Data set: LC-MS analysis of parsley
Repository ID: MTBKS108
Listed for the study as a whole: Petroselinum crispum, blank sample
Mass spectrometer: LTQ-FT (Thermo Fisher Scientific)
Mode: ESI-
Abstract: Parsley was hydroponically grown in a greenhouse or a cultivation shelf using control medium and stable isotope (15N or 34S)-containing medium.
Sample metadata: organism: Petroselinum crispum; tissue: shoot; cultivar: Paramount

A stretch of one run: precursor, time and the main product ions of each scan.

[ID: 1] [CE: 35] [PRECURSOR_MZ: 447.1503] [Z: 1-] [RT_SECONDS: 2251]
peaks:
183.778 (2)
242.158 (3)
253.982 (3)
283.029 (15)
284.135 (7)
285.064 (61)
286.227 (77)
293.107 (12)
306.300 (6)
328.115 (5)
360.186 (14)
364.288 (5)
386.435 (5)
388.162 (11)
401.231 (39)
402.270 (100)
403.156 (2)
404.258 (15)
411.178 (5)
429.478 (19)
434.440 (6)
//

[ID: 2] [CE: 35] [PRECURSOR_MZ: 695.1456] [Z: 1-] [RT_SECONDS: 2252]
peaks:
489.283 (22)
531.178 (4)
651.234 (100)
//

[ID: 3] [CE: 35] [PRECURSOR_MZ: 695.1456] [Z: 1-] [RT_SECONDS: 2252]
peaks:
489.227 (10)
490.229 (20)
532.340 (4)
651.231 (24)
652.345 (100)
//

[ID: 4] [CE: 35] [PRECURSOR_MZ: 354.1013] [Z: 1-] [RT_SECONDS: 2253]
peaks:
119.146 (3)
120.032 (13)
126.942 (5)
133.098 (3)
135.107 (6)
139.044 (6)
147.113 (7)
167.055 (17)
171.080 (13)
176.020 (3)
189.038 (100)
191.110 (4)
192.105 (5)
193.084 (5)
205.105 (17)
211.061 (49)
214.191 (6)
223.120 (27)
233.229 (5)
249.114 (4)
267.138 (15)
292.139 (3)
//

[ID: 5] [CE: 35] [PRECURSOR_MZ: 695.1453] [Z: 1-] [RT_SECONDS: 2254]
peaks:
489.243 (11)
490.249 (16)
532.240 (4)
651.188 (21)
652.307 (100)
//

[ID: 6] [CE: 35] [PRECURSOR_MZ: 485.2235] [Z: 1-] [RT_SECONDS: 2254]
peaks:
439.271 (100)
//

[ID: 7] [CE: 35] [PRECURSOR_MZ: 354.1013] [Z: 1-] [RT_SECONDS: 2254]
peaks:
120.030 (13)
126.974 (6)
133.109 (3)
135.025 (3)
139.047 (3)
147.089 (6)
160.982 (3)
167.017 (19)
171.108 (13)
189.125 (100)
191.191 (4)
192.158 (5)
193.081 (5)
205.141 (17)
211.108 (49)
214.188 (7)
223.131 (27)
233.016 (5)
248.106 (3)
249.064 (3)
267.092 (14)
336.174 (5)
//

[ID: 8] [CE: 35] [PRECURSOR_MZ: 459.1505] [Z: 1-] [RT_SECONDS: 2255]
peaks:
156.984 (9)
161.161 (4)
172.923 (33)
174.966 (27)
179.032 (2)
191.106 (13)
193.110 (10)
203.170 (3)
215.073 (7)
232.964 (3)
244.242 (3)
284.902 (4)
293.162 (9)
327.158 (7)
341.296 (12)
356.961 (4)
373.220 (4)
399.215 (45)
413.199 (3)
417.265 (3)
423.261 (16)
441.289 (100)
//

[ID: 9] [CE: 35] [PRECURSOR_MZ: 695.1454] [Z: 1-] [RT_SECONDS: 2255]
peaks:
489.217 (30)
490.255 (17)
531.190 (3)
532.227 (4)
573.000 (2)
574.016 (2)
651.284 (97)
652.328 (100)
//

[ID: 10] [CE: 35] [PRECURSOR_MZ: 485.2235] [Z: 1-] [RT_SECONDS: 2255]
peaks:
439.341 (100)
//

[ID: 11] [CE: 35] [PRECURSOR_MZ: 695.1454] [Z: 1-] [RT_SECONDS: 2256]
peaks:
329.295 (5)
489.418 (6)
490.269 (20)
491.326 (14)
521.426 (7)
532.442 (4)
533.188 (6)
535.380 (4)
575.198 (3)
651.294 (7)
652.367 (67)
653.338 (100)
679.589 (5)
//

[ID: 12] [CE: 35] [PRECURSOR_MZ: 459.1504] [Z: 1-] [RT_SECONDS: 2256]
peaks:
130.943 (6)
143.047 (6)
152.142 (5)
157.034 (11)
173.060 (46)
175.011 (59)
214.986 (34)
233.231 (6)
235.022 (4)
243.018 (4)
293.227 (11)
315.317 (8)
337.165 (12)
341.218 (10)
379.159 (6)
397.419 (10)
399.155 (97)
413.498 (7)
416.810 (8)
417.480 (8)
423.444 (30)
441.242 (100)
//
